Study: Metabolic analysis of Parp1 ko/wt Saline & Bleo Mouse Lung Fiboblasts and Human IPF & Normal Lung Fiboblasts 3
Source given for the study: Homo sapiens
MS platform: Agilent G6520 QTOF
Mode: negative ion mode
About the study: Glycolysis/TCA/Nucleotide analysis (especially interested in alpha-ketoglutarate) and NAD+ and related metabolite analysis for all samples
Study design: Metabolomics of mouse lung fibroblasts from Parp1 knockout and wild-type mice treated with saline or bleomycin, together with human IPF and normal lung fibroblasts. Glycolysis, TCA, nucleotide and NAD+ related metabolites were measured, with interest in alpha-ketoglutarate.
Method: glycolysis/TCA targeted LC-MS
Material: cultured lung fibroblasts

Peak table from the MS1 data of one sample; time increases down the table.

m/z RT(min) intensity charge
715.969 29.49 5.3e2 -
171.137 29.50 1.2e3 -
325.183 29.50 9.1e2 -
248.043 29.50 8.7e2 -
272.882 29.50 7.3e2 -
357.927 29.50 5.8e2 -
435.085 29.52 1.0e3 -
195.905 29.52 6.8e2 -
709.942 29.52 5.7e2 -
233.998 29.52 5.0e2 -
339.031 29.54 5.1e2 -
249.972 29.54 5.1e2 -
274.051 29.55 6.3e2 -
271.087 29.55 5.4e2 -
116.970 29.59 9.2e2 -
693.972 29.59 7.6e2 -
150.931 29.59 5.5e2 -
585.343 29.59 4.8e2 -
151.051 29.59 4.6e2 -
174.987 29.62 7.5e2 -
351.219 29.62 5.4e2 -
310.901 29.62 5.3e2 -
195.030 29.64 7.4e2 -
269.246 29.64 7.1e2 -
177.036 29.64 7.1e2 -
152.933 29.64 6.2e2 -
209.062 29.65 6.5e2 -
234.922 29.68 9.0e2 -
299.001 29.68 8.7e2 -
1034.991 29.68 8.0e2 -
257.818 29.68 5.3e2 -
1046.001 29.68 5.2e2 -
828.986 29.68 5.1e2 -
982.409 29.68 4.8e2 -
989.016 29.68 4.8e2 -
325.016 29.70 7.4e2 -
136.894 29.70 5.8e2 -
211.931 29.70 5.4e2 -
999.024 29.70 5.3e2 -
242.176 29.70 4.7e2 -
174.987 29.73 7.1e2 -
271.158 29.73 6.3e2 -
257.925 29.75 5.8e2 -
305.017 29.77 5.6e2 -
276.928 29.77 4.9e2 -
1080.015 29.77 4.7e2 -
152.936 29.78 5.1e2 -
233.921 29.80 8.8e2 -
136.892 29.80 6.6e2 -
757.975 29.80 6.1e2 -
292.894 29.80 5.9e2 -
380.983 29.80 5.0e2 -
263.052 29.82 9.0e2 -
265.146 29.82 8.7e2 -
994.038 29.82 5.5e2 -
199.171 29.83 7.5e2 -
196.904 29.83 5.4e2 -
211.063 29.83 5.2e2 -
1006.973 29.83 4.6e2 -
223.019 29.85 5.7e2 -
223.023 29.87 6.6e2 -
314.907 29.87 6.3e2 -
176.987 29.90 8.2e2 -
332.913 29.90 6.7e2 -
257.236 29.90 5.0e2 -
292.889 29.92 6.3e2 -
325.019 29.92 5.5e2 -
113.020 29.92 5.1e2 -
173.957 29.93 1.0e3 -
249.974 29.93 7.6e2 -
196.902 29.93 5.1e2 -
305.019 29.95 8.2e2 -
968.997 29.97 6.0e2 -
329.921 29.97 5.1e2 -
351.219 29.98 6.2e2 -
262.065 29.98 5.5e2 -
234.923 30.00 9.5e2 -
271.159 30.00 7.3e2 -
225.081 30.00 7.0e2 -
281.249 30.02 8.6e2 -
417.072 30.02 6.1e2 -
1005.007 30.02 4.8e2 -
211.060 30.02 4.8e2 -
1046.011 30.03 6.5e2 -
314.904 30.03 5.6e2 -
347.007 30.05 5.6e2 -
339.029 30.05 4.8e2 -
223.017 30.05 4.6e2 -
181.007 30.07 4.8e2 -
357.931 30.08 6.7e2 -
150.934 30.08 6.4e2 -
982.420 30.08 5.0e2 -
897.017 30.10 6.3e2 -
994.027 30.10 6.3e2 -
158.081 30.12 4.7e2 -
325.015 30.13 6.5e2 -
1036.062 30.13 5.4e2 -
271.154 30.13 5.4e2 -
298.999 30.15 7.5e2 -
249.157 30.17 6.6e2 -
1080.004 30.17 5.5e2 -
274.051 30.18 9.6e2 -
608.102 30.18 5.3e2 -
262.061 30.18 5.0e2 -
287.910 30.20 5.9e2 -
796.029 30.20 4.7e2 -
1046.002 30.22 6.3e2 -
281.245 30.23 8.9e2 -
265.147 30.23 8.1e2 -
152.935 30.23 6.2e2 -
191.018 30.23 5.4e2 -
984.993 30.23 4.8e2 -
209.933 30.25 1.0e3 -
269.246 30.25 7.9e2 -
757.979 30.27 5.3e2 -
1006.984 30.27 5.2e2 -
423.091 30.27 4.9e2 -
173.955 30.28 6.6e2 -
195.032 30.30 4.7e2 -
287.909 30.31 5.9e2 -
257.239 30.31 5.5e2 -
999.003 30.31 4.7e2 -
330.918 30.33 1.1e3 -
174.954 30.33 1.0e3 -
897.012 30.33 5.8e2 -
709.939 30.33 4.7e2 -
281.249 30.35 1.2e3 -
174.987 30.35 7.5e2 -
272.878 30.38 6.5e2 -
269.241 30.38 5.9e2 -
234.922 30.40 9.1e2 -
263.051 30.40 8.4e2 -
435.081 30.41 1.1e3 -
311.908 30.41 4.9e2 -
225.079 30.41 4.9e2 -
417.070 30.43 8.4e2 -
151.046 30.43 5.9e2 -
1010.020 30.43 5.0e2 -
959.216 30.43 4.8e2 -
177.039 30.45 8.1e2 -
715.969 30.46 6.8e2 -
262.065 30.46 6.6e2 -
299.001 30.48 9.8e2 -
999.014 30.48 6.5e2 -
152.931 30.48 5.1e2 -
211.061 30.48 4.6e2 -
271.085 30.50 6.4e2 -
250.038 30.51 6.0e2 -
989.014 30.51 4.7e2 -
345.084 30.51 4.6e2 -
884.006 30.55 6.2e2 -
983.244 30.56 6.0e2 -
332.917 30.58 5.7e2 -
138.021 30.58 5.0e2 -
280.977 30.58 4.7e2 -
121.032 30.60 1.1e3 -
325.020 30.60 8.5e2 -
757.982 30.60 5.9e2 -
287.912 30.60 5.1e2 -
263.055 30.61 8.4e2 -
603.958 30.61 6.9e2 -
177.044 30.63 7.0e2 -
174.989 30.65 8.7e2 -
272.884 30.66 6.7e2 -
248.042 30.68 1.0e3 -
116.970 30.68 8.0e2 -
271.085 30.68 6.9e2 -
969.004 30.68 6.1e2 -
608.107 30.68 5.1e2 -
469.944 30.68 5.0e2 -
417.076 30.70 8.7e2 -
116.972 30.71 9.0e2 -
1046.003 30.71 8.2e2 -
195.032 30.71 6.1e2 -
269.247 30.73 6.9e2 -
347.011 30.75 6.0e2 -
276.931 30.75 5.7e2 -
250.978 30.75 5.6e2 -
271.159 30.75 5.5e2 -
1036.060 30.75 5.4e2 -
155.944 30.75 4.6e2 -
130.087 30.76 6.4e2 -
211.930 30.78 4.9e2 -
313.910 30.78 4.9e2 -
116.074 30.78 4.6e2 -
233.924 30.80 7.7e2 -
999.017 30.80 6.6e2 -
272.881 30.80 6.5e2 -
1022.058 30.80 4.6e2 -
968.994 30.81 6.7e2 -
225.081 30.81 6.4e2 -
183.007 30.83 5.5e2 -
1036.074 30.83 5.1e2 -
129.091 30.85 1.1e3 -
171.100 30.85 7.2e2 -
173.959 30.86 8.6e2 -
259.925 30.86 4.6e2 -
209.937 30.88 8.8e2 -
171.103 30.89 7.2e2 -
593.977 30.89 5.5e2 -
